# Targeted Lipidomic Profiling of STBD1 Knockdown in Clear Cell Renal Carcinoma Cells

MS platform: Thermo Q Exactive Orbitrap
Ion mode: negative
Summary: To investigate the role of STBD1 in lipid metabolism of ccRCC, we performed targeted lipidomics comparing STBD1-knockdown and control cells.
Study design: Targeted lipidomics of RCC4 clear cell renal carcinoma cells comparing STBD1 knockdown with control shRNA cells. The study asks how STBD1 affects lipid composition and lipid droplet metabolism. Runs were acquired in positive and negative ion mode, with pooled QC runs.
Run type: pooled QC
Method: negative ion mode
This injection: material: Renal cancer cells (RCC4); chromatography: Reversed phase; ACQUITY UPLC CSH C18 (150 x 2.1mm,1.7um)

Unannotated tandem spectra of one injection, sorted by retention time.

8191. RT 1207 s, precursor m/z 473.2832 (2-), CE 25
80.7542	55
82.1391	54
95.2090	68
97.4743	109
97.4804	170
261.4950	58
267.2490	58
473.2820	999
593.0989	60
725.7787	55

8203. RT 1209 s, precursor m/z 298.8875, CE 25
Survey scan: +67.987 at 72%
94.9237	999
102.9556	305
104.9520	249
117.1065	57
252.9972	72
262.8922	66

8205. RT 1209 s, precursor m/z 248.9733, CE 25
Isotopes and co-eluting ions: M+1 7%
112.9843	15
248.9731	999

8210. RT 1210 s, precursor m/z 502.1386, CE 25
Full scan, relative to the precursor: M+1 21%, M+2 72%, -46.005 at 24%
95.9251	97
106.8830	89
119.9458	91
220.8534	421
456.1320	999

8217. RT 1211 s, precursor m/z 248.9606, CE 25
112.9843	999

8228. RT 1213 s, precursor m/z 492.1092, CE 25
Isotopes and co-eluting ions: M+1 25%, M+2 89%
196.9181	66
220.8535	261
383.1024	221
446.3521	67
454.1368	84
456.1323	999
492.1068	321

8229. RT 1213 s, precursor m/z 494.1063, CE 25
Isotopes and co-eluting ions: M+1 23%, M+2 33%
131.9099	127
147.9965	84
219.2520	99
222.8506	244
254.9628	93
383.1026	94
411.1022	89
456.1332	461
458.1294	999
494.1037	552

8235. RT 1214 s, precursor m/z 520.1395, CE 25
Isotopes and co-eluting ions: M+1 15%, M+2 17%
87.0926	616
97.9997	509
175.0745	602
194.0564	528
411.1363	999
460.1263	725
484.1612	950
498.3562	641

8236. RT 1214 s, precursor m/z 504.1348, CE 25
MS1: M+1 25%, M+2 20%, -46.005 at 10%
222.8506	219
231.9311	265
299.9211	95
370.2820	90
458.1299	999
497.6082	128

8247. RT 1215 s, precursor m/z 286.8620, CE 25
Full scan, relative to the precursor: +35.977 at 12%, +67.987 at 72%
92.9266	999
102.9548	109
125.0944	55
150.8850	64
154.1371	48
177.2179	65

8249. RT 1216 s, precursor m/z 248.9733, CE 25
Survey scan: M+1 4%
112.9842	9
248.9732	999

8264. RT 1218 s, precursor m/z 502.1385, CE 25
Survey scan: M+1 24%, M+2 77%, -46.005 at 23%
84.0157	89
102.9551	96
108.8471	86
220.8533	300
380.9964	104
456.1322	999

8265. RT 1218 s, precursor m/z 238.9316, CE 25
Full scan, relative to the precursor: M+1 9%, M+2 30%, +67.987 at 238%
102.9555	999
112.9841	75
172.0280	32
195.1393	55
213.1270	37

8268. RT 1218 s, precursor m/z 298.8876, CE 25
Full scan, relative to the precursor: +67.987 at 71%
94.9237	999
102.9550	307
102.9614	70
104.9520	231
184.1113	72
184.9476	69

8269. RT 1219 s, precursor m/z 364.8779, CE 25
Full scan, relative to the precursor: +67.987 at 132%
75.6071	111
80.2479	106
86.5051	121
91.7197	105
92.9266	999
97.4759	150
100.1488	105
102.9556	705
110.4139	108
228.9022	291

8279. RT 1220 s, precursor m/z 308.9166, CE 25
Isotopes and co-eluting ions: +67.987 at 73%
80.0613	66
84.0063	72
86.0981	67
104.9526	999
112.9841	204
220.8533	245
293.8906	80

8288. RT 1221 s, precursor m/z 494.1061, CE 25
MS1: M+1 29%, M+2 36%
127.0124	117
221.9018	176
222.8510	248
228.1960	113
344.8146	130
415.9288	132
450.0670	148
456.1343	701
458.1276	999
494.1045	673

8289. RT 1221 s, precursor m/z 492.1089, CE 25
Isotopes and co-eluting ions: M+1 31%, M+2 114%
220.8529	274
383.1024	147
456.1318	999
492.1089	386

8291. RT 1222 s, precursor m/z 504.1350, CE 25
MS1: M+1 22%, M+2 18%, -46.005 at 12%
220.9943	177
222.8498	242
231.9311	548
299.9175	311
360.1253	165
407.1332	159
458.1303	999

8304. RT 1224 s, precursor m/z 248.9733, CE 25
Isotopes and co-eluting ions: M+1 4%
112.9842	7
248.9731	999

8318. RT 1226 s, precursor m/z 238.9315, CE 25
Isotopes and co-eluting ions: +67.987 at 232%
76.0171	26
102.9555	999
112.9843	115
178.0138	27
195.1395	48
206.9422	51

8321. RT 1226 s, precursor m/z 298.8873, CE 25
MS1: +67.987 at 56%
94.9237	999
102.9549	297
104.9522	216
115.9178	88
149.9521	88
159.1513	69
175.1896	75
187.0818	94
252.9963	161
271.0074	100

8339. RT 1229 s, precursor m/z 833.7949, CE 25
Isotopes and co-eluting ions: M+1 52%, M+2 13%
112.9841	104
156.1496	133
421.4790	80
734.7606	921
746.7619	999
763.0365	77
787.7817	148

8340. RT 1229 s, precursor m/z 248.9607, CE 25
112.9844	999

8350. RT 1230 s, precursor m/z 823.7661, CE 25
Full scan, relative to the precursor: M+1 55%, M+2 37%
112.9837	999
119.1522	592
229.8526	605
325.7397	668
393.2197	662

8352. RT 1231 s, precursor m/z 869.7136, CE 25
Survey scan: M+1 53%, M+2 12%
78.9173	157
80.9154	999
112.9840	57
248.9608	24

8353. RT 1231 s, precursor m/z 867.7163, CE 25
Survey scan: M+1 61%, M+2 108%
78.9175	999
80.9146	43
112.9845	28

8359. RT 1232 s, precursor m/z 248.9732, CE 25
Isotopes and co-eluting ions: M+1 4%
112.9844	34
248.9731	999

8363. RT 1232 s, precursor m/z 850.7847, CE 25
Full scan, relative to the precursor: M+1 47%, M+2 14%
102.9556	527
112.9844	448
170.9444	145
238.9311	999
248.9604	320
306.9193	888
316.9482	305
374.9071	357
442.8933	210
543.8134	120

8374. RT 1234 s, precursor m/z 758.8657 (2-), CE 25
97.4794	490
112.9845	999
160.9084	188
248.9613	717
316.9459	331
384.9344	312
430.9688	160
452.9247	227
495.1501	173
1146.6957	194

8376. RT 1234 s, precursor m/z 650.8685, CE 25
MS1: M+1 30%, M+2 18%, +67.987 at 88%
85.0072	73
85.8979	88
174.9553	756
230.9744	112
232.7991	76
242.9432	999
310.9313	351
378.9199	91
522.3339	81
558.9067	86

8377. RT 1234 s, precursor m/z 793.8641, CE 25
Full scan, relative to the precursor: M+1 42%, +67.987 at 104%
112.9843	999
113.9880	184
180.9727	414
188.9808	141
248.9609	907
249.9637	450
316.9480	551
317.9520	354
329.6593	139
385.9359	192

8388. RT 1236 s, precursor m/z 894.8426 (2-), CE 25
97.4798	886
112.9841	999
248.9603	639
316.9478	462
384.9355	297
452.9218	241
500.7904	191
520.9080	273
588.9012	171
720.3478	182

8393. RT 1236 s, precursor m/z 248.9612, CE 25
112.9843	999

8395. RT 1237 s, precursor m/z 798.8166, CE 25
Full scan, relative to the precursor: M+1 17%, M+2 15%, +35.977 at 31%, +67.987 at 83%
112.9841	188
230.2398	99
238.9309	85
254.9180	381
322.9044	999
390.8919	653
458.8797	488
526.8649	189
573.0912	83
700.2010	81

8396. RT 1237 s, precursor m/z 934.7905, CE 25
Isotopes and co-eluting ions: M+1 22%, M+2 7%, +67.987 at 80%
112.9840	341
254.9165	222
322.9044	786
390.8926	999
458.8781	839
526.8651	780
594.8558	242
662.8377	166
783.3045	105
923.8355	99

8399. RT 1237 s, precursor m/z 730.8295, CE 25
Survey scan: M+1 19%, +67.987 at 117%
102.9551	59
112.9842	115
209.0165	56
254.9165	356
322.9046	999
390.8918	556
458.8789	339
504.0274	55
526.8676	54
620.5032	50

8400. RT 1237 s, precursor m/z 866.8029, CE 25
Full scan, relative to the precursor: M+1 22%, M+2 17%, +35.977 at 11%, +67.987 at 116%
112.9840	228
254.9170	313
322.9045	999
390.8919	858
458.8791	598
526.8676	496
571.8253	82
594.8572	129
633.1907	84
662.8506	94

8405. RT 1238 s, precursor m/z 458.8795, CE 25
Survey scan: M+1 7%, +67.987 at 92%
75.5883	28
79.3394	30
97.4783	107
186.9280	230
254.9166	999
322.9056	226

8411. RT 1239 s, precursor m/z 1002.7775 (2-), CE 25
97.4788	635
112.9844	454
322.9050	457
390.8920	712
458.8813	909
526.8678	999
594.8559	838
662.8451	639
1076.2555	248
1720.0211	247

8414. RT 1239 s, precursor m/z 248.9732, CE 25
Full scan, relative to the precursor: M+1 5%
112.9843	29
248.9731	999

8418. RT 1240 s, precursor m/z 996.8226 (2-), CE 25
97.4744	326
97.4810	526
112.9842	605
248.9599	941
316.9479	999
384.9352	863
452.8655	257
452.9225	842
520.9121	396
1382.2971	243

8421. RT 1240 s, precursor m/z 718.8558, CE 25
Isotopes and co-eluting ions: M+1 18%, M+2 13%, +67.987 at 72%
112.9839	173
174.9557	681
242.9438	999
310.9314	437
378.9182	282
427.7858	146
487.4265	146

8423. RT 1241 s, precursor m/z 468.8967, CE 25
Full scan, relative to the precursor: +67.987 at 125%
78.0098	217
87.6770	212
97.4791	239
112.9842	999
161.3846	194
199.5059	211
393.5521	194

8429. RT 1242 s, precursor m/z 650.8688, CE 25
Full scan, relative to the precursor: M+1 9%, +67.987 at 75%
90.0660	113
105.0222	143
174.9552	806
242.9429	999
310.9313	355
327.2971	139
575.2352	129

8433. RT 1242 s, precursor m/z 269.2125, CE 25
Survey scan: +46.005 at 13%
92.8482	103
94.9106	80
97.4790	459
167.4683	93
225.3744	82
269.2121	999

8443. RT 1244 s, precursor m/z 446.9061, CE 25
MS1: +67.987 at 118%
84.0201	103
102.9485	95
174.9553	999
242.9432	341

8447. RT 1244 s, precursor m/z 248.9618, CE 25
112.9843	999

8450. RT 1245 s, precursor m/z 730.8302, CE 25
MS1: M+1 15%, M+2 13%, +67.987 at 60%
90.0968	87
102.9549	134
154.8124	97
238.9301	99
254.9169	499
322.9039	999
369.9653	97
390.8912	521
458.8773	294
526.8688	105

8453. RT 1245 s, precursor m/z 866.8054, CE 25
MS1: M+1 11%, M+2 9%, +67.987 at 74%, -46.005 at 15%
83.1073	193
112.9839	279
113.1358	194
238.9317	257
254.9169	318
322.9055	999
390.8910	998
458.8789	968
515.0920	240
526.8673	411

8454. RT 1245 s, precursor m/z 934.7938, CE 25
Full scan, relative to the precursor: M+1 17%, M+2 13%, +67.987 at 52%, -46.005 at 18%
112.9843	452
322.9050	790
390.8911	999
435.8543	188
458.8775	588
526.8658	476
594.8513	233

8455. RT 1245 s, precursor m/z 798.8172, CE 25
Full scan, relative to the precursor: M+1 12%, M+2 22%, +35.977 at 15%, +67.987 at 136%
175.9440	156
220.8051	156
238.9309	200
254.9164	426
322.9035	999
327.7331	190
390.8921	933
458.8796	539

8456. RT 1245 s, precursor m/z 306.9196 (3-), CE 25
80.7269	107
85.0616	89
97.4797	142
102.9554	999
112.9839	141
229.7673	95
368.9240	91
474.6602	92
580.7266	148
653.9658	95

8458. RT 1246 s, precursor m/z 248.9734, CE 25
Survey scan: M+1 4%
112.9844	25
248.9731	999

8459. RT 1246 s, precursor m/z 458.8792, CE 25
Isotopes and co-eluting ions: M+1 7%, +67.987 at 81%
179.0837	47
186.9285	239
196.1262	54
200.9322	61
254.9163	999
322.9049	270

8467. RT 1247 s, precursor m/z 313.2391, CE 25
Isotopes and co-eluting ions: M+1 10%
75.0066	962
94.8700	328
176.8978	669
197.9679	289
244.8873	581
248.9738	476
262.0227	328
266.1289	295
267.1965	415
313.2375	999

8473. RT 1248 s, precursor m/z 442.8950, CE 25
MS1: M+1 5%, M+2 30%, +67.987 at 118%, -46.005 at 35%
102.9555	999
112.9841	239
125.0221	209
221.9798	150
223.7808	174
238.9324	358
271.8859	190
365.1412	171
406.2286	236

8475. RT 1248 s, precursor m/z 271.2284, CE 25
153.9522	110
170.2001	111
271.2275	999

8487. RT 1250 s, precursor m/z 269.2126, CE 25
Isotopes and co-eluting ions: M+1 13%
115.0146	123
188.2123	127
207.9292	120
269.2129	999

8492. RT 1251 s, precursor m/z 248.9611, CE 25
112.9844	999

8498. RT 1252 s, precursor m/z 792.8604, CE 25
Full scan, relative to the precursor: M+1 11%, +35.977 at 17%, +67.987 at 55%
109.8845	280
112.9840	999
205.9812	293
248.9593	775
279.7220	306
316.9474	892
375.7557	273
384.8753	394
604.2672	310
640.5076	375

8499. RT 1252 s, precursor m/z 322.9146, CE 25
89.0542	111
156.9298	120
186.9283	999
186.9399	806
254.9202	850

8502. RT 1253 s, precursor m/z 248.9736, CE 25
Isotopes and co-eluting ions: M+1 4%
112.9843	23
248.9731	999

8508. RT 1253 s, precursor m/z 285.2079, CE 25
76.8869	312
111.0759	327
133.9085	313
285.2065	999

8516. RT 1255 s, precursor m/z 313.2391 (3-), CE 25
75.0066	999
97.4778	380
114.9350	310
190.3486	247
244.8958	822
248.9713	385
255.2314	469
269.0059	260
313.2380	807
855.0444	250

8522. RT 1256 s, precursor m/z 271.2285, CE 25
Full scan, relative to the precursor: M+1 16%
183.2263	141
271.2275	999

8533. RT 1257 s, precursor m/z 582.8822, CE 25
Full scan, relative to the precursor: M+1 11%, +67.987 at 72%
118.9381	263
174.9551	799
190.9807	329
242.9436	927
310.9311	385
580.7263	999

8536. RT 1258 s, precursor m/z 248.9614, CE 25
112.9844	999

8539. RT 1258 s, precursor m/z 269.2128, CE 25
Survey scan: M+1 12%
75.0515	94
81.9565	92
158.0036	84
259.3206	97
269.2127	999

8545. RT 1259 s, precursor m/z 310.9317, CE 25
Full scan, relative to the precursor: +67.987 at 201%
82.3160	65
97.4748	63
97.4800	115
162.7886	61
174.9554	999

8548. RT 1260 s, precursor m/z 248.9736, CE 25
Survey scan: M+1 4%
112.9844	17
248.9731	999

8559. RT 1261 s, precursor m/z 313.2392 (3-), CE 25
75.0066	999
97.4770	295
114.9348	303
221.1732	263
244.8903	478
313.2388	997
458.6389	260
603.6202	264
667.3441	266
702.5585	256

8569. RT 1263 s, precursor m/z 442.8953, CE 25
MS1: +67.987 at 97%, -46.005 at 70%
97.4761	999
97.4818	533
102.2145	509
102.9553	923
146.6633	522

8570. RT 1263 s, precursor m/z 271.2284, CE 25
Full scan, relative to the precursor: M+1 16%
99.9404	167
194.1233	177
236.8839	165
271.2273	999

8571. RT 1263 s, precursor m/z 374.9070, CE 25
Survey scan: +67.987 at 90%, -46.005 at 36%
102.9550	999
183.0577	358
221.0304	362
339.8003	329

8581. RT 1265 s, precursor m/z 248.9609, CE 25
112.9844	999

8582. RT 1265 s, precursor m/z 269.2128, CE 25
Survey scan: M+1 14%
231.0536	126
269.2121	999

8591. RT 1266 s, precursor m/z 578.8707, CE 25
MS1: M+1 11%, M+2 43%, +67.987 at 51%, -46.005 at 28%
77.8525	539
84.4925	638
94.7355	631
97.4761	999
97.4814	708
187.7141	611
258.0821	653

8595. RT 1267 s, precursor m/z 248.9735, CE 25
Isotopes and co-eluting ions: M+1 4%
112.9843	17
248.9731	999

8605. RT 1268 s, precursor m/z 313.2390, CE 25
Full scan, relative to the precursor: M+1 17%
75.0065	999
114.9350	248
164.9263	216
244.8946	432
255.2331	309
313.2378	490

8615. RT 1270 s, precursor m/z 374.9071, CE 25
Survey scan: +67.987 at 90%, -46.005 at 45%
102.9548	999
286.0202	204

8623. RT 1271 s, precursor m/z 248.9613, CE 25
112.9844	999

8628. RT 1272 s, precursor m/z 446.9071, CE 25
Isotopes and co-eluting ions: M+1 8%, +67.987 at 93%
97.4799	195
132.4976	113
134.6602	101
174.9556	999
242.9426	344
243.4962	94

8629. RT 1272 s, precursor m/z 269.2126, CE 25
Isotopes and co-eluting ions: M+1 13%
90.9145	100
145.1187	90
225.9632	97
269.2118	999

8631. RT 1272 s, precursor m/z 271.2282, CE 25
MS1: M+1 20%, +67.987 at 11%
205.8425	193
211.9483	170
253.1816	201
271.2295	999

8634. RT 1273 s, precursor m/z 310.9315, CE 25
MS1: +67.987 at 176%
146.9608	88
174.9552	999
266.7427	60

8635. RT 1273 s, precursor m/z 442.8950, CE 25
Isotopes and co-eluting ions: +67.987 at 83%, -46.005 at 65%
95.1013	338
102.9550	999
112.9845	432
152.1915	315
229.1995	318

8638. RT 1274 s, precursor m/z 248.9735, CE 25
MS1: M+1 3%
112.9843	13
248.9731	999

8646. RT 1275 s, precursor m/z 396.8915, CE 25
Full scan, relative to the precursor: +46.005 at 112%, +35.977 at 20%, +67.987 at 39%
79.6672	991
97.4800	995
101.0071	915
121.4339	993
146.9226	999
253.6073	973

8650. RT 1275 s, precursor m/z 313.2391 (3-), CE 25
75.0066	703
97.4751	291
97.4805	348
193.0664	265
244.8976	655
248.9733	313
255.2325	407
313.2372	999
355.4641	239
888.9817	255

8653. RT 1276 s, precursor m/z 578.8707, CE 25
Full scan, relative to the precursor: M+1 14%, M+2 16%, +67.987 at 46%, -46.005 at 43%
108.9581	823
143.1290	979
492.0473	999
514.7240	919

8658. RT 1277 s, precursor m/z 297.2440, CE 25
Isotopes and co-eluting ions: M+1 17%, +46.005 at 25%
78.4586	161
121.9742	147
297.2429	999

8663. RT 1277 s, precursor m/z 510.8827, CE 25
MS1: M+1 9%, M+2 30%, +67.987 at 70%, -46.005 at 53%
97.4777	999
134.7134	615
157.9502	571
158.6707	553
267.5553	531

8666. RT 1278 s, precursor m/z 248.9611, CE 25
112.9843	999

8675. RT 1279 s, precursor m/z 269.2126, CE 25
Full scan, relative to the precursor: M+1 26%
77.2103	89
78.4704	81
80.3086	76
97.4767	285
97.4826	106
134.4024	82
269.2121	999

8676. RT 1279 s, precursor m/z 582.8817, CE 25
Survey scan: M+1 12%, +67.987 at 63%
157.0192	251
158.1150	286
174.9558	999
201.1763	246
242.9431	868
308.9803	284
310.9303	405
463.4528	287

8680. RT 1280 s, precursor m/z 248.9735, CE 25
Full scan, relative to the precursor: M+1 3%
112.9844	14
248.9731	999

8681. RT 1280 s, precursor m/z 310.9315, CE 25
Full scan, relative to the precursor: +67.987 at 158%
146.9604	85
174.9552	999

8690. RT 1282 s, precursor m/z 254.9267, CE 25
78.9569	185
186.9401	999

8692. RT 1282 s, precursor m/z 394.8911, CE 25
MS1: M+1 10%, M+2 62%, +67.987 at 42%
89.7241	421
97.4794	454
123.4295	391
146.9375	749
159.1418	387
190.9282	999
207.3154	424

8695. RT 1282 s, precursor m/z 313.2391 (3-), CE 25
75.0067	726
97.4766	316
114.9347	287
176.9093	267
234.2169	243
244.8969	295
248.9731	251
313.2379	999
466.0002	295
839.9876	270

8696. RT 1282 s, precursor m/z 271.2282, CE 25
97.4777	414
116.2295	168
132.5838	174
271.2278	999

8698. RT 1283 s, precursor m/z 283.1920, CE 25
78.9573	255
129.9863	232
133.0651	235
148.8366	221
283.1907	999

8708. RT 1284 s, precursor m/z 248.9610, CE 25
112.9844	999

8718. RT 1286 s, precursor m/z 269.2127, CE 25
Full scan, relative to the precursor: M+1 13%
142.1389	112
225.2211	97
269.2127	999

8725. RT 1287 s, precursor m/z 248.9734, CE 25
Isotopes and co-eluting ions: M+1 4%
112.9843	12
248.9730	999

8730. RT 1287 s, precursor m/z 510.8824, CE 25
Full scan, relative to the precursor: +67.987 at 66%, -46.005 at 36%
97.4790	643
101.4056	443
102.9554	999
112.5940	461
114.6434	426
114.7163	409
119.3572	455
139.6953	409
238.9314	426
313.4104	465

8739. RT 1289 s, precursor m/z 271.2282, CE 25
117.9705	149
152.9446	154
271.2283	999

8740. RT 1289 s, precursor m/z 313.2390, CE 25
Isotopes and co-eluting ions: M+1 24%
75.0066	999
220.2707	318
244.8969	763
248.9724	573
256.1770	354
313.2390	979

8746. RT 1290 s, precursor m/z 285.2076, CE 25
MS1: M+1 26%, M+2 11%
97.4772	420
97.6392	196
98.0153	191
119.2971	204
224.5622	197
285.2081	999

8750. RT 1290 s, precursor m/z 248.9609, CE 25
112.9844	999

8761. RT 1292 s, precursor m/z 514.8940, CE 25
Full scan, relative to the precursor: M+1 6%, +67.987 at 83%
76.7398	122
97.4796	158
174.9552	999
242.9428	415

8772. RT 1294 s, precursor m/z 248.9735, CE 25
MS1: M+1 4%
112.9843	11
248.9731	999

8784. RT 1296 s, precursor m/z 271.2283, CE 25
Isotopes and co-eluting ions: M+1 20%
108.0045	105
164.0677	117
233.9426	124
271.2281	999

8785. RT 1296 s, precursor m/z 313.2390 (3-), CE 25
75.0067	647
114.9349	259
244.8978	539
248.9725	268
255.2308	222
309.0013	204
313.2385	999
511.2937	200
580.7750	711
665.9428	210

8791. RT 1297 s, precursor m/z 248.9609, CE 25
112.9843	999

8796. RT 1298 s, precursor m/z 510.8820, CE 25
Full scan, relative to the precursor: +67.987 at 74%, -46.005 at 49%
78.0979	211
94.1129	228
102.9551	999
112.9834	248
238.9324	441
384.3562	229

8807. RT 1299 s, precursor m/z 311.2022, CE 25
110.8835	72
146.9604	118
174.9554	999
266.3340	55
301.6722	53
